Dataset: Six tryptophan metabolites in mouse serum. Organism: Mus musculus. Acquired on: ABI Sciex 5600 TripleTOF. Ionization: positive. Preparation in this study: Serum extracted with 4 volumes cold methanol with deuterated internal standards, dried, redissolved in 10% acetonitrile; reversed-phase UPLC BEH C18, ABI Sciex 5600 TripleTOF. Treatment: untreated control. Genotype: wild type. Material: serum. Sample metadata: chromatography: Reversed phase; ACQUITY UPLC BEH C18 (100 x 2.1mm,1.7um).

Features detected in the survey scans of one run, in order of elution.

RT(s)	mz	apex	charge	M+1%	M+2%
1017	773.4734	1.2e3	-	-	-
1017	796.5001	1.1e3	-	-	-
1017	421.2469	1.1e3	-	-	-
1017	876.5094	1.0e3	-	-	-
1017	749.5237	9.9e2	-	-	-
1017	934.5090	9.7e2	-	-	-
1017	619.4314	9.1e2	-	-	-
1017	906.4849	9.1e2	-	-	-
1017	415.7744	8.7e2	-	-	-
1019	768.4292	3.7e3	-	-	-
1019	580.3533	3.3e3	1	29	-
1019	698.3916	2.6e3	-	-	-
1019	720.4699	1.9e3	-	-	-
1019	507.3582	1.4e3	-	-	-
1019	939.5474	1.4e3	-	-	-
1019	777.5703	1.2e3	-	-	-
1019	741.5057	8.7e2	-	-	-
1019	434.7641	8.5e2	-	-	-
1019	143.9578	8.3e2	-	-	-
1022	716.5134	2.8e3	-	-	-
1022	775.5322	2.7e3	1	69	-
1022	825.5706	2.4e3	-	-	-
1022	436.7767	2.0e3	-	-	-
1022	820.5256	1.9e3	-	-	-
1022	594.3714	1.4e3	-	-	-
1022	750.4717	1.3e3	-	-	-
1022	786.5161	1.3e3	-	-	-
1022	465.3709	9.7e2	-	-	-
1022	437.7889	7.4e2	-	-	-
1022	734.4898	6.9e2	-	-	-
1024	688.4441	1.6e3	-	-	-
1024	751.5406	8.1e2	-	-	-
1024	319.1608	6.6e2	-	-	-
1026	838.5437	2.9e3	-	-	-
1026	496.3354	2.1e3	-	-	-
1026	913.5464	1.6e3	-	-	-
1026	812.5958	9.3e2	-	-	-
1026	445.3614	8.7e2	-	-	-
1026	764.5255	7.1e2	-	-	-
1029	799.5571	2.3e3	-	-	-
1029	867.5667	1.5e3	-	-	-
1029	476.3075	1.2e3	-	-	-
1029	911.5251	1.1e3	-	-	-
1029	767.5346	1.1e3	-	-	-
1029	811.5244	1.0e3	-	-	-
1029	627.2834	9.1e2	-	-	-
1031	712.4104	2.6e3	-	-	-
1031	726.4240	2.5e3	-	-	-
1031	796.4652	2.4e3	-	-	-
1031	952.5393	2.0e3	-	-	-
1031	842.5206	1.4e3	-	-	-
1031	336.3226	1.3e3	-	-	-
1031	867.5509	1.2e3	-	-	-
1031	714.4641	1.1e3	-	-	-
1031	798.4763	9.8e2	-	-	-
1031	736.4617	7.9e2	-	-	-
1034	873.5560	3.7e3	-	-	-
1034	746.4861	3.4e3	-	-	-
1034	346.2715	2.7e3	-	-	-
1034	891.5629	2.2e3	-	-	-
1034	915.5651	2.1e3	-	-	-
1034	853.5395	1.9e3	-	-	-
1034	820.5312	1.6e3	-	-	-
1034	877.5781	1.5e3	-	-	-
1034	881.5554	1.5e3	-	-	-
1034	748.5089	1.4e3	-	-	-
1034	359.3118	1.2e3	-	-	-
1034	742.5321	1.1e3	-	-	-
1034	448.7798	1.1e3	-	-	-
1034	728.4318	1.1e3	-	-	-
1034	885.5229	8.7e2	-	-	-
1036	351.2229	2.5e3	-	-	-
1036	802.5854	2.5e3	-	-	-
1036	732.4477	2.0e3	-	-	-
1036	796.5363	1.9e3	-	-	-
1036	700.4433	1.9e3	-	-	-
1036	946.5588	1.5e3	-	-	-
1036	420.7869	1.4e3	-	-	-
1036	665.4487	1.3e3	-	-	-
1036	801.5319	1.3e3	-	-	-
1036	837.5387	1.1e3	-	-	-
1036	184.0717	1.1e3	-	-	-
1036	658.3946	1.0e3	-	-	-
1036	341.3022	9.6e2	-	-	-
1036	923.5611	9.6e2	-	-	-
1036	625.5120	9.2e2	-	-	-
1036	742.5590	8.6e2	-	-	-
1036	429.7869	6.4e2	-	-	-
1036	267.2664	5.4e2	-	-	-
1038	708.4711	3.5e3	1	71	-
1038	759.4522	2.5e3	-	-	-
1038	917.5819	2.4e3	-	-	-
1038	894.5388	2.3e3	-	-	-
1038	676.4451	2.2e3	-	-	-
1038	730.4522	1.8e3	-	-	-
1038	838.5994	1.5e3	-	-	-
1038	925.5767	1.5e3	-	-	-
1038	428.7833	1.3e3	-	-	-
1038	826.5858	1.3e3	-	-	-
1038	702.4360	1.2e3	-	-	-
1038	126.9613	1.2e3	-	-	-
1038	926.5131	1.2e3	-	-	-
1038	890.5055	1.2e3	-	-	-
1038	768.5405	1.1e3	-	-	-
1038	645.2929	1.0e3	-	-	-
1038	843.5908	1.0e3	-	-	-
1038	761.4718	1.0e3	-	-	-
1038	420.7473	9.8e2	-	-	-
1038	555.2834	9.2e2	-	-	-
1038	383.3609	8.2e2	-	-	-
1038	797.5917	7.9e2	-	-	-
1041	660.4157	2.9e3	1	48	26
1041	786.4895	2.1e3	-	-	-
1041	796.5272	1.7e3	-	-	-
1041	794.5080	1.6e3	-	-	-
1041	918.5339	1.2e3	-	-	-
1041	919.5381	1.2e3	-	-	-
1041	821.5253	1.1e3	-	-	-
1041	936.5394	9.5e2	-	-	-
1041	934.5241	8.5e2	-	-	-
1041	435.7744	8.3e2	-	-	-
1041	884.5692	7.9e2	-	-	-
1041	754.4580	7.8e2	-	-	-
1043	219.2086	3.2e3	-	-	-
1043	354.1709	3.2e3	-	-	-
1043	643.2779	3.2e3	1	35	-
1043	311.1493	3.1e3	-	-	-
1043	839.5507	3.1e3	-	-	-
1043	869.5248	2.5e3	-	-	-
1043	668.4397	2.4e3	-	-	-
1043	716.4370	2.4e3	-	-	-
1043	827.5690	1.6e3	-	-	-
1043	313.1444	1.6e3	-	-	-
1043	951.5252	7.5e2	-	-	-
1043	689.4437	7.4e2	-	-	-
1045	758.4504	3.8e3	-	-	-
1045	826.5408	2.4e3	-	-	-
1045	882.5593	2.2e3	-	-	-
1045	938.5523	2.0e3	1	78	-
1045	780.4359	1.6e3	-	-	-
1045	385.3423	1.5e3	-	-	-
1045	767.5288	9.6e2	-	-	-
1045	945.5406	9.1e2	-	-	-
1045	746.4480	8.2e2	-	-	-
1045	877.5240	8.0e2	-	-	-
1045	444.7745	7.9e2	-	-	-
1045	941.5688	6.0e2	-	-	-
1045	387.2806	4.9e2	-	-	-
1048	656.3818	4.0e3	-	-	-
1048	690.4611	3.1e3	1	57	-
1048	776.5660	2.6e3	-	-	-
1048	475.7584	1.2e3	-	-	-
1048	884.5173	1.2e3	-	-	-
1048	797.5076	9.4e2	-	-	-
1048	606.3683	9.3e2	-	-	-
1048	476.7574	7.1e2	-	-	-
1048	429.2918	6.4e2	-	-	-
1048	434.7626	6.3e2	-	-	-
1048	399.7767	5.1e2	-	-	-
1050	853.5329	1.1e3	-	-	-
1050	423.7620	1.1e3	-	-	-
1050	702.4640	1.0e3	-	-	-
1050	597.2968	9.5e2	-	-	-
1050	367.3309	8.1e2	-	-	-
1050	901.5173	6.3e2	-	-	-
1053	916.5769	4.2e3	-	-	-
1053	678.4611	4.0e3	-	-	-
1053	895.5967	3.4e3	-	-	-
1053	918.5869	1.3e3	-	-	-
1053	926.5313	1.0e3	-	-	-
1053	861.5187	7.9e2	-	-	-
1053	827.5378	7.7e2	-	-	-
1053	619.2755	7.7e2	-	-	-
1053	360.3189	5.6e2	-	-	-
1055	860.5288	1.5e3	-	-	-
1055	421.7942	7.9e2	-	-	-
1055	363.1643	6.7e2	-	-	-
1055	412.2705	5.4e2	-	-	-
1057	750.4819	4.2e3	1	45	-
1057	621.2957	4.1e3	1	36	-
1057	531.2684	4.1e3	1	38	-
1057	867.5388	1.1e3	-	-	-
1057	480.2743	6.5e2	-	-	-
1057	421.2486	5.9e2	-	-	-
1057	472.7504	5.5e2	-	-	-
1057	424.7446	5.2e2	-	-	-
1057	447.2612	4.4e2	-	-	-
1060	821.5718	1.9e3	-	-	-
1060	910.5301	1.8e3	-	-	-
1060	756.4695	1.4e3	-	-	-
1060	401.3378	1.2e3	-	-	-
1060	321.3124	6.9e2	-	-	-
1060	69.9932	4.0e2	-	-	-
1062	914.5597	4.2e3	-	-	-
1062	928.5393	3.7e3	-	-	-
1062	313.3186	2.3e3	-	-	-
1062	724.4451	1.2e3	-	-	-
1062	474.7514	1.0e3	2	54	-
1062	712.4445	1.0e3	-	-	-
1062	688.4534	9.0e2	-	-	-
1062	692.4502	8.5e2	-	-	-
1062	741.4377	8.4e2	-	-	-
1062	948.5654	7.7e2	-	-	-
1062	363.2855	7.2e2	-	-	-
1062	599.4940	6.8e2	-	-	-
1062	702.4220	3.9e2	-	-	-
1064	602.4092	1.1e3	-	-	-
1064	584.3176	5.1e2	-	-	-
1064	439.3382	4.9e2	-	-	-
1067	282.2770	2.7e3	-	-	-
1067	363.1603	2.6e3	-	-	-
1067	679.4656	1.7e3	-	-	-
1067	579.2858	1.7e3	-	-	-
1067	701.4518	7.2e2	-	-	-
1067	476.2602	6.7e2	-	-	-
1069	740.4372	1.5e3	-	-	-
1069	796.5037	1.5e3	-	-	-
1069	900.5773	1.2e3	-	-	-
1069	940.5671	1.1e3	-	-	-
1069	863.5342	1.1e3	-	-	-
1069	446.7570	7.8e2	-	-	-
1069	429.7903	7.2e2	-	-	-
1069	844.5916	6.2e2	-	-	-
1072	696.4151	2.4e3	-	-	-
1072	881.5546	1.3e3	-	-	-
1072	730.4173	1.2e3	-	-	-
1072	606.3704	1.1e3	-	-	-
1072	445.7607	1.1e3	-	-	-
1072	903.5305	1.0e3	-	-	-
1072	714.4651	9.3e2	-	-	-
1072	85.9406	4.5e2	-	-	-
1072	108.0801	3.8e2	-	-	-
1074	437.7853	8.4e2	-	-	-
1074	692.4622	7.7e2	-	-	-
1074	417.2357	7.2e2	-	-	-
1074	956.4949	6.4e2	-	-	-
1074	673.4193	5.8e2	-	-	-
1074	665.4194	4.1e2	-	-	-
1074	602.5172	3.7e2	-	-	-
1076	908.5685	3.6e3	-	-	-
1076	852.5814	3.5e3	1	45	-
1076	704.4393	3.5e3	-	-	-
1076	432.7509	9.9e2	-	-	-
1076	786.4772	9.3e2	-	-	-
1076	892.5225	9.1e2	-	-	-
1076	436.2518	7.6e2	-	-	-
1076	921.5529	6.3e2	-	-	-
1076	910.5836	5.4e2	-	-	-
1079	860.5186	1.1e3	-	-	-
1079	474.7550	9.2e2	-	-	-
1079	706.4598	8.5e2	-	-	-
1079	424.2684	4.6e2	-	-	-
1079	100.9558	3.8e2	-	-	-
1081	798.4842	1.4e3	-	-	-
1081	827.5870	1.2e3	-	-	-
1081	431.7462	1.0e3	-	-	-
1081	386.7742	7.7e2	-	-	-
1081	412.2667	5.6e2	-	-	-
1081	60.0445	4.8e2	-	-	-
1081	430.7504	4.3e2	-	-	-
1083	772.4667	4.0e3	1	38	-
1083	788.5319	3.4e3	1	60	-
1083	922.5516	1.7e3	-	-	-
1083	860.5425	1.2e3	-	-	-
1083	665.4487	9.9e2	-	-	-
1083	794.4488	9.3e2	-	-	-
1083	472.7556	7.3e2	-	-	-
1083	399.7697	5.5e2	-	-	-
1083	182.9605	4.2e2	-	-	-
1086	659.2786	2.9e3	1	49	-
1086	741.5155	1.3e3	-	-	-
1086	423.2615	7.1e2	-	-	-
1086	655.3283	6.9e2	-	-	-
1086	930.4779	5.8e2	-	-	-
1086	456.7622	5.7e2	-	-	-
1088	810.5211	1.5e3	-	-	-
1088	760.4680	1.4e3	1	58	-
1088	743.5425	9.3e2	-	-	-
1088	762.4896	7.7e2	-	-	-
1088	733.5448	6.4e2	-	-	-
1091	898.5656	3.3e3	-	-	-
1091	319.1921	2.7e3	-	-	-
1091	842.5723	2.4e3	1	53	-
1091	211.1679	2.0e3	-	-	-
1091	742.5263	2.0e3	-	-	-
1091	367.3307	1.7e3	-	-	-
1091	303.2162	1.7e3	-	-	-
1091	335.1639	1.7e3	-	-	-
1091	197.1521	1.6e3	-	-	-
1091	805.6084	1.5e3	-	-	-
1091	193.1577	1.4e3	-	-	-
1091	759.6282	1.3e3	-	-	-
1091	777.5698	1.2e3	-	-	-
1091	861.5365	9.4e2	-	-	-
1091	384.3317	9.2e2	-	-	-
1091	883.5663	8.5e2	-	-	-
1091	370.2519	8.2e2	-	-	-
1091	884.5801	8.1e2	-	-	-
1091	936.5329	7.8e2	-	-	-
1091	636.3820	6.8e2	-	-	-
1091	676.4101	5.8e2	-	-	-
1093	802.5807	4.1e3	1	63	-
1093	740.5134	3.3e3	-	-	-
1093	897.5548	3.3e3	-	-	-
1093	845.5350	2.7e3	-	-	-
1093	385.3428	2.5e3	1	37	-
1093	225.1838	2.4e3	-	-	-
1093	862.5363	2.1e3	1	57	-
1093	925.5636	2.0e3	-	-	-
1093	685.4272	1.8e3	-	-	-
1093	820.5298	1.7e3	-	-	-
1093	742.5639	1.7e3	-	-	-
1093	890.5203	1.7e3	-	-	-
1093	731.5333	1.5e3	-	-	-
1093	437.2771	1.5e3	-	-	-
1093	775.5564	1.5e3	-	-	-
1093	391.2805	1.4e3	-	-	-
1093	520.3334	1.4e3	-	-	-
1093	383.3266	1.4e3	-	-	-
1093	662.4321	1.4e3	-	-	-
1093	351.2810	1.0e3	-	-	-
1093	380.2387	9.9e2	-	-	-
1093	918.5909	9.8e2	-	-	-
1093	797.5388	9.5e2	-	-	-
1093	771.5944	8.0e2	-	-	-
1093	401.3394	5.6e2	-	-	-
1093	226.1790	5.5e2	-	-	-
1095	387.1795	2.0e3	-	-	-
1095	584.4665	1.8e3	-	-	-
1095	860.5879	1.5e3	-	-	-
1095	379.2396	1.4e3	-	-	-
1095	804.0043	1.3e3	-	-	-
1095	885.5296	1.2e3	-	-	-
1095	933.5723	1.1e3	-	-	-
1095	887.5373	6.6e2	-	-	-
1098	606.4419	2.7e3	1	38	-
1098	877.5835	2.0e3	-	-	-
1098	899.5678	1.9e3	-	-	-
1098	704.4789	1.3e3	-	-	-
1098	730.4507	1.1e3	-	-	-
1098	750.5320	1.1e3	-	-	-
1098	680.4663	8.6e2	-	-	-
1098	929.4703	7.1e2	-	-	-
1098	769.4669	7.0e2	-	-	-
1100	540.4408	2.3e3	1	36	-
1100	339.2866	1.9e3	-	-	-
1100	746.5822	1.5e3	-	-	-
1100	445.7600	9.4e2	-	-	-
1102	826.5430	1.0e3	-	-	-
1102	867.5663	8.3e2	-	-	-
1102	84.9942	6.4e2	-	-	-
1105	452.3899	4.0e3	1	27	-
1105	786.4832	3.8e3	1	52	-
1105	457.3453	3.4e3	1	34	-
1105	408.3638	2.6e3	-	-	-
1105	413.3192	2.3e3	1	27	-
1105	796.5160	1.1e3	-	-	-
1105	808.4652	1.0e3	-	-	-
1105	364.3381	9.9e2	-	-	-
1105	906.4971	9.1e2	-	-	-
1105	441.2039	5.2e2	-	-	-
1107	866.5518	1.6e3	-	-	-
1107	391.3397	1.3e3	-	-	-
1107	412.2686	6.8e2	-	-	-
1107	475.2570	4.7e2	-	-	-
1110	795.5632	1.6e3	-	-	-
1110	812.5969	9.3e2	-	-	-
1110	433.2465	7.8e2	-	-	-
1110	747.5612	5.9e2	-	-	-
1110	716.5078	5.3e2	-	-	-
1112	676.4468	1.8e3	-	-	-
1112	803.5508	1.4e3	-	-	-
1112	420.7507	1.1e3	-	-	-
1112	691.4651	9.5e2	-	-	-
1112	701.4507	7.7e2	-	-	-
1112	243.8820	6.2e2	-	-	-
1114	730.5299	4.1e3	-	-	-
1114	504.3282	2.0e3	-	-	-
1114	420.7866	9.1e2	-	-	-
1114	705.4781	7.7e2	-	-	-
1117	432.7474	1.7e3	-	-	-
1117	754.4498	1.6e3	-	-	-
1117	419.7483	1.4e3	-	-	-
1117	759.6263	1.2e3	-	-	-
1117	400.7917	1.2e3	-	-	-
1117	601.3304	1.1e3	-	-	-
1117	392.2813	9.1e2	-	-	-
1117	445.3633	6.0e2	-	-	-
1117	60.0442	5.9e2	-	-	-
1119	686.4282	1.7e3	1	44	-
1119	827.5933	1.3e3	-	-	-
1119	771.5607	1.2e3	-	-	-
1119	880.5444	1.2e3	-	-	-
1119	837.5396	1.0e3	-	-	-
1119	812.0357	9.1e2	-	-	-
1119	184.9839	4.6e2	-	-	-
1121	754.5283	1.7e3	-	-	-
1121	803.9935	1.6e3	-	-	-
1121	731.5882	1.6e3	-	-	-
1121	502.3225	1.4e3	-	-	-
